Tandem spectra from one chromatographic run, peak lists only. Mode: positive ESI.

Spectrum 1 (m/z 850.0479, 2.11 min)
tall (above 30% of base peak)	808.000
medium (5-30%)	209.116, 294.106, 332.141, 556.000, 604.565, 623.008, 765.011, 808.063, 809.004

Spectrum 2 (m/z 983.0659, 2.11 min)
tall (above 30% of base peak)	922.003
medium (5-30%)	671.092, 681.915, 775.897, 784.801, 785.951, 791.077, 817.058, 922.997, 923.028

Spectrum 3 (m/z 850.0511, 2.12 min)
tall (above 30% of base peak)	808.007
medium (5-30%)	272.097, 289.149, 476.555, 488.107, 501.096, 537.458, 596.543, 636.734, 809.000

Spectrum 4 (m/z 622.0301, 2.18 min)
tall (above 30% of base peak)	622.025
medium (5-30%)	331.956, 351.975, 374.038, 374.901, 391.971, 448.039, 489.100, 539.999, 545.194

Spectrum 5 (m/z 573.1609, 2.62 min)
tall (above 30% of base peak)	295.082, 295.114, 301.068
medium (5-30%)	203.153, 243.117, 293.170, 296.079, 297.132, 303.086, 367.185

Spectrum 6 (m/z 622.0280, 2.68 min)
tall (above 30% of base peak)	622.030
medium (5-30%)	221.044, 258.077, 275.100, 285.229, 315.066, 329.205, 355.172, 477.991, 539.996

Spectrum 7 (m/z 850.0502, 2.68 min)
tall (above 30% of base peak)	808.001, 809.004
medium (5-30%)	227.119, 278.106, 433.036, 478.539, 526.276, 579.129, 785.945, 808.065

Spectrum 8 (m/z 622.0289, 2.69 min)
tall (above 30% of base peak)	622.025
medium (5-30%)	315.053, 315.138, 351.092, 361.063, 396.051, 410.672, 476.000, 540.010, 558.008

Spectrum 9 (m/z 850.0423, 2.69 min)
tall (above 30% of base peak)	807.997
medium (5-30%)	189.123, 223.111, 244.108, 508.122, 517.088, 518.079, 570.062, 609.055, 809.006

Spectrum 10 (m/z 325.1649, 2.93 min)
tall (above 30% of base peak)	306.170
medium (5-30%)	185.098, 185.131, 190.018, 204.021, 226.141, 245.044, 245.129, 254.990, 270.078

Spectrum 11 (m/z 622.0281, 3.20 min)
tall (above 30% of base peak)	622.031
medium (5-30%)	253.116, 307.162, 335.148, 354.198, 415.966, 455.999, 503.122, 524.123, 540.005

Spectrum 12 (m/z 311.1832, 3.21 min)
tall (above 30% of base peak)	311.183
medium (5-30%)	175.150, 187.040, 191.147, 208.058, 221.153, 249.045, 249.115, 272.115, 279.123

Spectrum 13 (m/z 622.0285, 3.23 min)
tall (above 30% of base peak)	622.023
medium (5-30%)	305.131, 307.141, 337.124, 341.153, 347.083, 387.107, 389.030, 540.012, 558.016

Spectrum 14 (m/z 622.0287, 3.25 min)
tall (above 30% of base peak)	307.162, 540.001, 622.032
medium (5-30%)	193.121, 198.076, 243.095, 251.033, 337.100, 344.206, 415.050

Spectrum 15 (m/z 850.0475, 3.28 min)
tall (above 30% of base peak)	808.005
medium (5-30%)	297.091, 322.138, 325.192, 381.047, 423.107, 475.118, 492.057, 525.593, 790.067

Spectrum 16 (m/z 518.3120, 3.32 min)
tall (above 30% of base peak)	500.301, 518.313
medium (5-30%)	239.112, 241.080, 277.075, 381.135, 389.214, 436.289, 454.301, 516.320

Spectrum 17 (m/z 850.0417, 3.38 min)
tall (above 30% of base peak)	808.014, 809.012
medium (5-30%)	248.136, 331.001, 355.115, 429.170, 468.147, 479.021, 546.174, 643.112

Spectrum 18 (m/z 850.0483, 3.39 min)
tall (above 30% of base peak)	548.142, 808.002
medium (5-30%)	546.643, 612.332, 641.224, 670.121, 672.886, 675.069, 724.194, 809.016

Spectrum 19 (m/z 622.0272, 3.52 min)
tall (above 30% of base peak)	217.047, 622.028
medium (5-30%)	263.134, 330.057, 363.300, 469.672, 476.139, 485.255, 531.236, 606.573

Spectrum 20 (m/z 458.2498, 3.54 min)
tall (above 30% of base peak)	184.073
medium (5-30%)	184.104, 203.145, 231.137, 232.145, 235.099, 291.902, 320.207, 340.080, 353.182

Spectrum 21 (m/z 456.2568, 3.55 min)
tall (above 30% of base peak)	184.072, 231.137, 249.143
medium (5-30%)	185.130, 261.162, 285.177, 291.117, 311.145, 363.650, 454.250

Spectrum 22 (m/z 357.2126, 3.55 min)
tall (above 30% of base peak)	216.120, 225.074
medium (5-30%)	181.048, 189.132, 195.117, 203.113, 245.143, 291.160, 306.064, 355.279

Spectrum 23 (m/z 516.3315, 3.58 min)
tall (above 30% of base peak)	516.333
medium (5-30%)	251.141, 253.157, 258.154, 261.168, 329.189, 349.242, 411.210, 420.290, 470.324

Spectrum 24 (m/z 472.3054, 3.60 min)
tall (above 30% of base peak)	187.144, 454.295, 472.301
medium (5-30%)	181.061, 192.098, 215.152, 219.050, 237.091, 241.161, 273.130

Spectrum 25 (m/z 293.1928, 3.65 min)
tall (above 30% of base peak)	212.095, 230.106, 248.121, 257.114
medium (5-30%)	195.118, 203.080, 207.130, 233.106, 243.107, 258.054

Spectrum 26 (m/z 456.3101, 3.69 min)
tall (above 30% of base peak)	456.310
medium (5-30%)	184.077, 194.002, 201.092, 201.132, 207.117, 239.099, 300.175, 313.100, 439.170

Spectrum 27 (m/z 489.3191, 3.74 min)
tall (above 30% of base peak)	171.115, 268.180, 486.320, 487.325
medium (5-30%)	191.146, 237.161, 316.223, 321.121, 321.220, 325.246

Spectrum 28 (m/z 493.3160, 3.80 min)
tall (above 30% of base peak)	287.054, 288.056
medium (5-30%)	193.095, 198.088, 231.137, 287.138, 324.063, 349.194, 357.134, 439.300

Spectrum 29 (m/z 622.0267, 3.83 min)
tall (above 30% of base peak)	622.028
medium (5-30%)	220.079, 321.166, 449.149, 451.048, 494.057, 515.317, 603.233, 611.759, 619.325

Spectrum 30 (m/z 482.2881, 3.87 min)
tall (above 30% of base peak)	482.288
medium (5-30%)	187.072, 189.090, 213.135, 251.119, 283.156, 301.175, 342.143, 411.190, 420.270

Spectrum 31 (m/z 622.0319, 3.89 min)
tall (above 30% of base peak)	622.035
medium (5-30%)	279.199, 291.037, 357.128, 375.229, 379.077, 396.263, 434.192, 502.142, 540.038

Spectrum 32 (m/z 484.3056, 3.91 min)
tall (above 30% of base peak)	484.305
medium (5-30%)	231.133, 283.145, 285.819, 304.181, 310.110, 341.062, 423.275, 466.298, 467.301

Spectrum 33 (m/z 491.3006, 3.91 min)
tall (above 30% of base peak)	287.054
medium (5-30%)	181.103, 189.128, 199.144, 227.148, 237.158, 284.072, 291.209, 299.194, 471.252

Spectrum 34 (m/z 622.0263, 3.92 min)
tall (above 30% of base peak)	622.025
medium (5-30%)	211.095, 278.145, 285.109, 309.131, 337.109, 454.726, 515.199, 558.998, 605.110

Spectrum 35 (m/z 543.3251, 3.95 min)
tall (above 30% of base peak)	543.332
medium (5-30%)	179.073, 211.146, 217.086, 253.124, 264.094, 304.123, 378.052, 540.300, 541.315

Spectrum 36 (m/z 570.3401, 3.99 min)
tall (above 30% of base peak)	184.074
medium (5-30%)	214.087, 262.029, 304.005, 309.262, 416.489, 419.093, 481.122, 529.279, 567.262

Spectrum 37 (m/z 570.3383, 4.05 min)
tall (above 30% of base peak)	184.075
medium (5-30%)	185.076, 201.097, 231.134, 267.152, 341.090, 357.104, 369.213, 422.277, 507.166

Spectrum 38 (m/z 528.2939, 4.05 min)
tall (above 30% of base peak)	244.062, 290.068, 325.119, 328.115, 352.147, 352.203, 353.174, 361.253, 510.318, 525.292

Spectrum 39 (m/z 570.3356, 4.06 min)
tall (above 30% of base peak)	184.074, 258.107, 286.078, 567.301
medium (5-30%)	219.103, 292.140, 327.124, 374.116, 447.182, 529.303

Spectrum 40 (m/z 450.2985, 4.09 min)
tall (above 30% of base peak)	450.298
medium (5-30%)	175.144, 219.142, 231.028, 249.075, 264.177, 265.177, 317.206, 326.234, 402.278

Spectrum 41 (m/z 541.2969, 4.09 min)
tall (above 30% of base peak)	247.103, 262.153, 291.101, 384.156, 394.279, 422.131, 429.087, 483.237, 525.301, 539.277

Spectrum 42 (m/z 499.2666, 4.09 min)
tall (above 30% of base peak)	233.151, 238.081, 263.165, 267.100, 279.142, 391.197, 455.320, 481.255, 483.270, 497.244

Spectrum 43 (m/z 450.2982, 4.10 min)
tall (above 30% of base peak)	450.299
medium (5-30%)	181.054, 187.080, 207.145, 215.139, 251.172, 279.083, 297.163, 397.217, 431.244

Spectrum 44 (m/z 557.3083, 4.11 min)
tall (above 30% of base peak)	279.182, 495.303, 539.295, 555.293, 557.302
medium (5-30%)	191.105, 225.125, 505.213, 555.246, 555.372

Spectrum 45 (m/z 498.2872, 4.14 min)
tall (above 30% of base peak)	498.281
medium (5-30%)	187.157, 223.148, 233.152, 261.114, 293.134, 339.182, 377.199, 385.153, 495.280

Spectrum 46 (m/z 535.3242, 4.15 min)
tall (above 30% of base peak)	173.133, 203.142, 237.159, 267.158, 435.293, 451.284, 471.275, 481.292, 517.318, 533.286

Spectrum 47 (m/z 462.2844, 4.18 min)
tall (above 30% of base peak)	462.283
medium (5-30%)	175.151, 211.147, 221.136, 225.121, 267.169, 288.176, 317.156, 413.237, 428.314

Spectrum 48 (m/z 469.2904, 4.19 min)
tall (above 30% of base peak)	466.292, 467.257, 467.297
medium (5-30%)	185.143, 219.140, 239.179, 257.076, 334.072, 433.276, 438.263

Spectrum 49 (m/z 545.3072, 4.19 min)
tall (above 30% of base peak)	543.294, 545.310
medium (5-30%)	176.071, 238.146, 245.121, 271.089, 273.105, 279.121, 291.178, 486.286

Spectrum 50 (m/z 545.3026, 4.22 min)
tall (above 30% of base peak)	211.087, 217.126, 231.139, 311.205, 356.115, 397.230, 442.136, 529.270, 543.282, 543.330

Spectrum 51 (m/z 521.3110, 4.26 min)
tall (above 30% of base peak)	187.153, 205.120, 205.162, 373.236, 391.249, 423.209, 451.284, 455.313, 487.311, 501.283

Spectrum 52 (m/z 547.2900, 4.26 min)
tall (above 30% of base peak)	233.118, 545.315
medium (5-30%)	187.147, 219.141, 221.145, 261.108, 376.656, 447.237, 467.282, 483.268

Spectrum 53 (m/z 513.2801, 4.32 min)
tall (above 30% of base peak)	173.132, 217.128, 227.141, 259.138, 353.092, 471.270, 485.274, 485.350, 511.276, 513.278

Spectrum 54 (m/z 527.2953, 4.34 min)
tall (above 30% of base peak)	189.161, 217.117, 231.116, 269.179, 299.199, 331.197, 344.211, 422.159, 425.274, 525.287

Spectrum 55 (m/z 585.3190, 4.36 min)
tall (above 30% of base peak)	175.145, 184.075, 187.145, 199.151, 201.165, 219.175, 253.194, 405.313
medium (5-30%)	209.129, 406.325

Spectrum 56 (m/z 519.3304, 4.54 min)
tall (above 30% of base peak)	187.147, 203.142, 219.137, 425.306, 437.295, 465.301, 483.313, 501.320, 517.316, 519.335

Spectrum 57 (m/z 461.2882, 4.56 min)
tall (above 30% of base peak)	461.291
medium (5-30%)	177.130, 187.118, 191.107, 201.126, 215.142, 227.146, 269.135, 281.187, 335.233

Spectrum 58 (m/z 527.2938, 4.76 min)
tall (above 30% of base peak)	527.296
medium (5-30%)	184.083, 221.119, 291.171, 309.069, 381.254, 439.229, 473.252, 495.263, 525.300

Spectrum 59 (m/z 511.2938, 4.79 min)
tall (above 30% of base peak)	511.298
medium (5-30%)	184.069, 214.132, 249.162, 283.177, 394.111, 415.314, 438.146, 453.273, 509.307

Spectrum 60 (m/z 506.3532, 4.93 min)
tall (above 30% of base peak)	185.133, 187.147, 189.130, 189.163, 199.152, 201.162, 214.169, 219.173, 245.147, 405.319

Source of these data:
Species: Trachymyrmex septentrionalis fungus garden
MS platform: maXis
This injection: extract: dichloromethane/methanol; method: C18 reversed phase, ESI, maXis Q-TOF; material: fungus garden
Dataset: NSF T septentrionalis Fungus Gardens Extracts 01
